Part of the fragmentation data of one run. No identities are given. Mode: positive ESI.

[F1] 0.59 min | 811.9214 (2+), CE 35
strong (>30%): 680.706 737.139
medium (5-30%): 666.640 679.980 723.430 738.079 788.839 794.159 1165.544 1166.567

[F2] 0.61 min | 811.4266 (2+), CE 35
strong (>30%): 680.398 736.773
medium (5-30%): 666.483 722.779 737.483 788.547 793.999 1066.466 1165.553 1222.533

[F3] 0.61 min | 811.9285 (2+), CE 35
strong (>30%): 680.978 737.236
medium (5-30%): 667.027 680.220 723.250 736.300 737.954 788.997 794.156 1166.506

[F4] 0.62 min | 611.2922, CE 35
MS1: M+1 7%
strong (>30%): 397.224 398.237 399.274 449.268 450.319 579.245
medium (5-30%): 195.099 370.240 438.226 448.284

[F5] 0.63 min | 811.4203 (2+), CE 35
strong (>30%): 680.513 736.827
medium (5-30%): 666.255 679.797 722.944 737.525 788.510 1164.554 1165.558 1222.500

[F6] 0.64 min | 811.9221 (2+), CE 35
strong (>30%): 680.968 736.692 737.593
medium (5-30%): 666.969 680.148 723.420 788.998 794.492 1165.568 1166.483

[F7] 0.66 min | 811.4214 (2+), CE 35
strong (>30%): 680.497 736.826
medium (5-30%): 666.287 679.788 723.044 728.133 737.535 788.568 1165.517 1222.436

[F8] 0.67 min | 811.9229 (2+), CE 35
strong (>30%): 680.225 680.937 736.920 737.553 788.971
medium (5-30%): 666.802 723.565 794.125 1165.605 1166.543

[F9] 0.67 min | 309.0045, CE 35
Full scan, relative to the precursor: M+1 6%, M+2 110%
strong (>30%): 245.056 266.954 281.006
medium (5-30%): 201.991 203.054 210.153 243.980 246.142 265.932 280.116

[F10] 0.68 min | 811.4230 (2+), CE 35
strong (>30%): 680.237 736.902
medium (5-30%): 666.220 680.956 722.767 788.306 793.740 1164.450 1165.504 1222.550

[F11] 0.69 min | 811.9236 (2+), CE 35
strong (>30%): 680.932 736.650 737.473
medium (5-30%): 666.254 667.094 680.141 723.513 788.971 1165.533 1166.524

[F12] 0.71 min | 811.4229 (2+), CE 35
strong (>30%): 680.222 736.769 737.489
medium (5-30%): 666.591 680.978 723.029 788.537 1066.456 1164.522 1165.507

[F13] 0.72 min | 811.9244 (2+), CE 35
strong (>30%): 680.963 736.651 737.461
medium (5-30%): 666.986 680.161 723.528 789.024 794.046 1165.616 1166.614

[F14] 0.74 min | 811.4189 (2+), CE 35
strong (>30%): 680.243 736.792
medium (5-30%): 666.479 680.980 722.929 737.540 788.509 1164.519 1165.495 1222.617

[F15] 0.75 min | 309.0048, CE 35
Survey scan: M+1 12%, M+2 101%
strong (>30%): 245.096 266.916 281.036
medium (5-30%): 201.936 203.009 210.197 244.137 246.113 265.880 280.019

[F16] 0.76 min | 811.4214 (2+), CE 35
strong (>30%): 680.455 736.947
medium (5-30%): 666.255 679.791 722.799 788.509 793.654 1066.448 1164.509 1165.535

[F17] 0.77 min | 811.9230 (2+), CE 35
strong (>30%): 680.959 736.668 737.460
medium (5-30%): 666.752 680.144 723.606 788.987 794.677 1165.547 1166.513

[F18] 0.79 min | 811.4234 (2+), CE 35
strong (>30%): 680.556 736.780 737.466
medium (5-30%): 666.539 679.933 722.858 788.484 1165.525 1166.476 1222.543

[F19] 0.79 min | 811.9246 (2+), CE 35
strong (>30%): 680.951 736.762 737.487
medium (5-30%): 666.887 680.284 723.419 788.858 1164.493 1165.553 1166.493

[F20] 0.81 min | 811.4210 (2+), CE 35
strong (>30%): 680.202 736.764 737.505
medium (5-30%): 666.183 680.946 722.866 788.527 793.652 1165.482 1222.580

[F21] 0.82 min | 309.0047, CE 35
strong (>30%): 245.051 267.027 281.017
medium (5-30%): 202.063 203.076 210.091 244.202 246.111 265.992 280.114

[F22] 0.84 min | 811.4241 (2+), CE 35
strong (>30%): 680.290 736.790 737.459
medium (5-30%): 666.499 680.954 722.823 788.501 794.063 1165.490 1222.542

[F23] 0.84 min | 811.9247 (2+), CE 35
strong (>30%): 680.968 737.201
medium (5-30%): 666.675 680.136 723.573 738.018 788.855 794.123 1165.638 1166.506

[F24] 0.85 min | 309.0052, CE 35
strong (>30%): 245.032 266.996 281.059
medium (5-30%): 202.006 203.012 210.128 244.051 246.120 265.994 280.093

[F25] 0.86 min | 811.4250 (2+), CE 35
strong (>30%): 680.505 736.927
medium (5-30%): 666.295 679.893 722.805 788.556 793.587 1164.633 1165.558 1222.520

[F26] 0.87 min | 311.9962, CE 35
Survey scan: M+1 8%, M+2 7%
strong (>30%): 246.075 269.955 283.988
medium (5-30%): 204.078 206.035 210.038 211.079 247.084 248.054
weak (<5%): 177.025

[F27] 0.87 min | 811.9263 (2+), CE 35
strong (>30%): 680.942 737.467
medium (5-30%): 666.742 680.240 723.575 736.677 788.800 794.176 1165.544 1166.524

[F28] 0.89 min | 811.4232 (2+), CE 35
strong (>30%): 680.256 736.863
medium (5-30%): 666.226 681.052 722.794 788.280 789.082 1164.563 1165.556 1222.428

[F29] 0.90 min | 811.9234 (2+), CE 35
strong (>30%): 680.277 680.986 736.722 737.360 737.963 788.939
medium (5-30%): 666.969 723.429 794.162 1166.492

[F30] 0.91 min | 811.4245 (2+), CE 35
strong (>30%): 680.526 736.787 737.530
medium (5-30%): 666.386 679.794 722.868 788.441 793.540 1164.496 1165.503

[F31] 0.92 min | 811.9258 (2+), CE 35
strong (>30%): 680.910 736.827 737.555 788.965
medium (5-30%): 666.674 680.107 723.539 794.165 1165.547 1166.538

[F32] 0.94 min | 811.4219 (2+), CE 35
strong (>30%): 680.469 736.771 737.522
medium (5-30%): 666.146 679.842 723.026 788.512 793.650 1165.491 1222.512

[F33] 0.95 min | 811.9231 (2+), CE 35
strong (>30%): 680.936 737.466
medium (5-30%): 666.313 667.035 680.112 723.226 736.658 788.990 794.087 1166.473

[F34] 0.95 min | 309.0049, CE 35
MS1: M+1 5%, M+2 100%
strong (>30%): 245.073 266.998 281.030
medium (5-30%): 201.970 203.028 210.195 244.147 246.124 265.980 280.214

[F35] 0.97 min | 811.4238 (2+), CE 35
strong (>30%): 680.398 736.952
medium (5-30%): 666.289 722.986 788.467 793.515 1066.477 1164.465 1165.543 1222.550

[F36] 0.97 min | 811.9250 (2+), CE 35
strong (>30%): 680.263 680.925 736.718 737.336 738.058 788.998
medium (5-30%): 667.026 723.420 1165.552 1166.496

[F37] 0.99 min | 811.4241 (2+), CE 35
strong (>30%): 680.239 736.789
medium (5-30%): 666.191 680.969 722.827 737.533 788.267 793.588 1164.646 1165.551

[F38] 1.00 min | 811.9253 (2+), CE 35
strong (>30%): 680.730 736.744 737.483
medium (5-30%): 666.907 681.468 723.125 788.940 794.155 1165.574 1166.486

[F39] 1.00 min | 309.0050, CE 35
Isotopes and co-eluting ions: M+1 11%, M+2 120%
strong (>30%): 245.000 266.907 280.964
medium (5-30%): 202.046 203.030 209.200 210.204 246.023 265.889 279.935

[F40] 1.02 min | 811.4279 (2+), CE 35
strong (>30%): 680.365 736.784
medium (5-30%): 666.408 722.837 737.482 788.520 793.690 1066.470 1164.487 1165.500

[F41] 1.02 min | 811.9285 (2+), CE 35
strong (>30%): 737.335
medium (5-30%): 667.009 680.180 680.793 723.194 736.275 788.967 794.074 1165.571 1166.552

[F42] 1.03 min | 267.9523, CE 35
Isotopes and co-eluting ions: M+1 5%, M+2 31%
strong (>30%): 204.018 239.985
medium (5-30%): 166.005 202.047
weak (<5%): 138.115 167.070 168.076 174.117 176.077 225.000

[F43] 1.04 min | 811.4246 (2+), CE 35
strong (>30%): 680.631 736.839
medium (5-30%): 666.186 680.005 722.776 737.530 788.511 793.967 1165.575 1222.594

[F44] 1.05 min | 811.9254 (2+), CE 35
strong (>30%): 680.923 737.458
medium (5-30%): 666.755 680.189 723.239 736.632 788.768 794.214 1165.526 1166.484

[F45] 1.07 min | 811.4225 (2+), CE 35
strong (>30%): 680.404 737.018
medium (5-30%): 666.228 722.932 728.214 788.517 793.760 1164.513 1165.482 1222.544

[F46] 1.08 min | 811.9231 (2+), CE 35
strong (>30%): 680.261 680.914 736.684 737.331 737.988
medium (5-30%): 666.772 723.202 788.857 1165.550 1166.562

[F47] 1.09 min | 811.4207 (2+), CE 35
strong (>30%): 680.484 736.813 737.574
medium (5-30%): 666.445 679.771 722.938 788.493 1164.586 1165.549 1222.506

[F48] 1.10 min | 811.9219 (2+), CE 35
strong (>30%): 680.846 736.720 737.471
medium (5-30%): 667.073 680.179 723.383 788.941 794.135 1165.514 1166.491

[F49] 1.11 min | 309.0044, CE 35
strong (>30%): 245.020 266.936 281.013
medium (5-30%): 202.036 203.084 209.053 210.062 246.073 265.928 280.231

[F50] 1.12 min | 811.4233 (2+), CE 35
strong (>30%): 680.229 736.773 737.477
medium (5-30%): 666.169 680.982 723.122 788.548 1066.428 1164.509 1165.499

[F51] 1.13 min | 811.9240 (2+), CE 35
strong (>30%): 680.660 737.145
medium (5-30%): 666.727 681.334 723.473 737.895 788.836 794.169 1165.578 1166.461

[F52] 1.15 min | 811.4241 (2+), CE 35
strong (>30%): 680.261 736.950
medium (5-30%): 666.190 680.976 722.775 788.324 789.031 793.672 1164.487 1165.461

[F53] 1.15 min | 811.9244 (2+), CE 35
strong (>30%): 680.959 736.701 737.488
medium (5-30%): 666.578 680.183 723.522 788.963 1165.610 1166.555 1223.549

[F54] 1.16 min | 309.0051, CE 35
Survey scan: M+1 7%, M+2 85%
strong (>30%): 245.124 266.981 281.061
medium (5-30%): 201.945 202.961 209.085 244.284 246.146 266.021 280.178

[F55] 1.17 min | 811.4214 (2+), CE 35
strong (>30%): 680.265 736.795
medium (5-30%): 666.255 680.951 722.939 737.475 788.528 793.630 1165.522 1222.559

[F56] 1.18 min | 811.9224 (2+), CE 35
strong (>30%): 680.709 736.740 737.488
medium (5-30%): 666.994 679.944 681.434 723.154 789.041 1165.571 1166.555

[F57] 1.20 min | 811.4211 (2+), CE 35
strong (>30%): 680.242 736.750 737.450
medium (5-30%): 666.299 680.966 722.784 788.511 793.796 1165.479 1222.445

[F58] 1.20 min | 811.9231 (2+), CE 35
strong (>30%): 680.832 737.436
medium (5-30%): 666.959 680.167 681.475 723.566 736.593 788.965 1165.474 1166.475

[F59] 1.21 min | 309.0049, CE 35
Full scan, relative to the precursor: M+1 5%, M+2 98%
strong (>30%): 245.063 281.016
medium (5-30%): 202.053 203.117 209.087 244.030 246.134 265.934 266.987 280.022

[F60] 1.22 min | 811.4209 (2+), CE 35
strong (>30%): 680.298 736.733 737.439 788.551
medium (5-30%): 666.418 681.023 722.759 1066.510 1165.620 1222.573

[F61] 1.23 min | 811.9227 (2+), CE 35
strong (>30%): 680.547 736.889 737.510
medium (5-30%): 681.372 723.307 736.275 788.818 794.142 1165.558 1166.522

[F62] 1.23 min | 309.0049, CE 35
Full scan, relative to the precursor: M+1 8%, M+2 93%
strong (>30%): 245.073 266.971 281.082
medium (5-30%): 201.919 203.041 210.128 244.081 246.044 266.034 280.168

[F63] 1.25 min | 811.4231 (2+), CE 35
strong (>30%): 680.260 736.757 737.491
medium (5-30%): 666.245 680.978 723.090 788.541 793.588 1165.545 1222.556

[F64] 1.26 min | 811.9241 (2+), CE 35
strong (>30%): 680.599 736.607 737.472
medium (5-30%): 666.948 681.402 723.582 788.917 1066.412 1165.528 1166.575

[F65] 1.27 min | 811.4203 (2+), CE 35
strong (>30%): 680.217 736.932
medium (5-30%): 666.294 680.966 722.808 788.441 794.128 1066.397 1164.567 1165.549

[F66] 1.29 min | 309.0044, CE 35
strong (>30%): 245.069 266.955 281.004
medium (5-30%): 202.019 203.022 209.067 210.172 246.080 265.924 280.066

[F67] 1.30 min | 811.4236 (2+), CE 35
strong (>30%): 680.359 737.192
medium (5-30%): 666.597 722.826 736.451 788.498 793.836 1066.524 1164.482 1165.518

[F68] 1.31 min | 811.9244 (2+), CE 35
strong (>30%): 680.979 737.139
medium (5-30%): 667.039 680.134 723.562 737.941 789.025 794.217 1165.527 1166.581

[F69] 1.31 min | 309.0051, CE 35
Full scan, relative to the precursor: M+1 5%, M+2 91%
strong (>30%): 245.062 266.965 281.015
medium (5-30%): 202.082 203.091 210.151 244.084 246.129 266.024 280.032

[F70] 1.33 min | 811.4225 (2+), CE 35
strong (>30%): 680.265 736.787 737.479
medium (5-30%): 666.221 680.997 722.814 788.264 788.937 793.655 1165.500

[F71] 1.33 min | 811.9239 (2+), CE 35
strong (>30%): 680.264 681.008 736.703 737.312 788.998
medium (5-30%): 666.956 723.449 737.917 1165.497 1166.480

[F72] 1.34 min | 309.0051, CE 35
strong (>30%): 245.078 266.951 281.059
medium (5-30%): 201.916 202.965 209.121 244.170 246.072 265.900 280.225

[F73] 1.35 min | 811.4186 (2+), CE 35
strong (>30%): 680.229 736.774 737.489
medium (5-30%): 666.143 680.994 722.774 788.516 794.132 1164.489 1165.558

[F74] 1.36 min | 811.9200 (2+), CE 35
strong (>30%): 680.609 737.466
medium (5-30%): 667.002 681.477 723.097 736.649 788.979 1067.436 1165.569 1166.591

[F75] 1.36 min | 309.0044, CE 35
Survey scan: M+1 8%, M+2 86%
strong (>30%): 245.034 266.983 281.005
medium (5-30%): 202.011 203.067 209.135 210.242 246.012 265.934 280.038

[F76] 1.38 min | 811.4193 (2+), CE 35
strong (>30%): 680.209 736.756 737.457
medium (5-30%): 666.350 680.948 722.755 788.475 793.662 1164.637 1165.551

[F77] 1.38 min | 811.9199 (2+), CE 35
strong (>30%): 680.825 736.801 737.511
medium (5-30%): 666.683 723.687 788.861 794.048 1165.515 1166.521 1223.542

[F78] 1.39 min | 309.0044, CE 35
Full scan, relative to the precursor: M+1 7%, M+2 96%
strong (>30%): 245.054 266.891 281.009
medium (5-30%): 202.095 203.072 210.204 244.226 246.079 265.928 280.121

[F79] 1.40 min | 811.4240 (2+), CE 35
strong (>30%): 680.650 736.743
medium (5-30%): 666.262 679.959 723.037 737.468 788.608 793.680 1164.478 1165.477

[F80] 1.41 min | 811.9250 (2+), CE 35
strong (>30%): 680.932 736.792 737.489
medium (5-30%): 666.658 680.183 723.591 788.975 794.150 1165.594 1166.574

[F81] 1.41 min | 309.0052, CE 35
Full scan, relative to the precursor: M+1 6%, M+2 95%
strong (>30%): 245.119 266.954 281.043
medium (5-30%): 201.929 203.052 210.235 244.159 246.179 265.919 280.253

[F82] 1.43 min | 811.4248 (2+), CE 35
strong (>30%): 680.388 736.770 737.478
medium (5-30%): 666.269 723.066 788.533 1066.490 1164.559 1165.514 1222.552

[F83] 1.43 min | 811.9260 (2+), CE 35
strong (>30%): 680.669 736.703 737.321 789.003
medium (5-30%): 681.494 723.384 738.054 794.047 1165.450 1166.472

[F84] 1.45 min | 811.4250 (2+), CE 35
strong (>30%): 680.275 736.759 737.479
medium (5-30%): 666.480 681.010 722.751 788.315 793.605 1165.522 1222.501

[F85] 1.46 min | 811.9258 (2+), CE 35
strong (>30%): 680.624 736.856 737.574 789.038
medium (5-30%): 666.667 681.413 723.505 794.223 1165.553 1166.473

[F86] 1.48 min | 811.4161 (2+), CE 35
strong (>30%): 680.196 736.712 737.557
medium (5-30%): 666.505 680.968 722.664 788.780 793.626 1164.571 1165.513

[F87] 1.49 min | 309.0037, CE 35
strong (>30%): 245.088 266.963 281.056
medium (5-30%): 201.974 203.047 209.136 210.129 246.152 266.061 280.144

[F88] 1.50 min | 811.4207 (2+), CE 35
strong (>30%): 680.389 736.897
medium (5-30%): 666.548 723.065 788.309 793.890 1066.437 1164.692 1165.521 1222.649

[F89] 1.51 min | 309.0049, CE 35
strong (>30%): 245.066 266.950 281.007
medium (5-30%): 202.028 203.016 210.062 244.136 246.039 265.956 279.989

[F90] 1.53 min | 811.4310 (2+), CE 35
strong (>30%): 680.276 736.779 737.465
medium (5-30%): 666.379 681.008 722.922 728.001 788.441 1165.513 1222.579

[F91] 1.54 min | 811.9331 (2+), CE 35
strong (>30%): 680.945 736.667 737.339 738.060 788.982
medium (5-30%): 666.610 680.182 723.417 1165.516 1166.506

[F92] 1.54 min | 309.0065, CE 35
strong (>30%): 245.037 267.025 281.027
medium (5-30%): 202.037 203.085 209.125 244.022 246.089 265.981 280.220

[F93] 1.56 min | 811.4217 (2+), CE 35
strong (>30%): 680.478 736.946
medium (5-30%): 666.276 679.861 722.843 788.380 793.648 1164.639 1165.548 1222.508

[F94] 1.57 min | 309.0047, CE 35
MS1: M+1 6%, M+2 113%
strong (>30%): 245.049 266.910 281.018
medium (5-30%): 202.019 203.074 210.175 244.009 246.071 265.894 279.998

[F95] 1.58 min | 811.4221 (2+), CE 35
strong (>30%): 680.241 736.954
medium (5-30%): 666.474 680.930 722.775 788.385 793.565 1164.633 1165.549 1222.456

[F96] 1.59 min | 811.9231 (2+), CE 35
strong (>30%): 680.945 736.668 737.453
medium (5-30%): 666.943 680.184 723.262 788.827 794.149 1165.501 1166.515

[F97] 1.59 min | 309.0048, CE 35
strong (>30%): 245.048 266.904 281.004
medium (5-30%): 201.999 202.981 210.181 244.059 246.185 265.905 280.012

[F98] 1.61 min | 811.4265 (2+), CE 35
strong (>30%): 680.251 736.773 737.546
medium (5-30%): 666.206 681.060 722.791 788.562 793.857 1165.494 1222.470

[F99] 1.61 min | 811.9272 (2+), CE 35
strong (>30%): 680.926 736.699 737.449
medium (5-30%): 666.937 680.175 723.444 788.947 794.085 1165.601 1166.518

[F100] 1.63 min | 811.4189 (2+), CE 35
strong (>30%): 680.380 736.914
medium (5-30%): 666.472 722.777 788.495 793.670 1066.458 1164.504 1165.460 1222.554

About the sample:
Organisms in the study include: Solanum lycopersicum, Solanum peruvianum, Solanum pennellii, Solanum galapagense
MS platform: LTQ-FT (Thermo Fisher Scientific)
Sample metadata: organism: Solanum peruvianum; cultivar: LA3858; tissue: fruit
Project: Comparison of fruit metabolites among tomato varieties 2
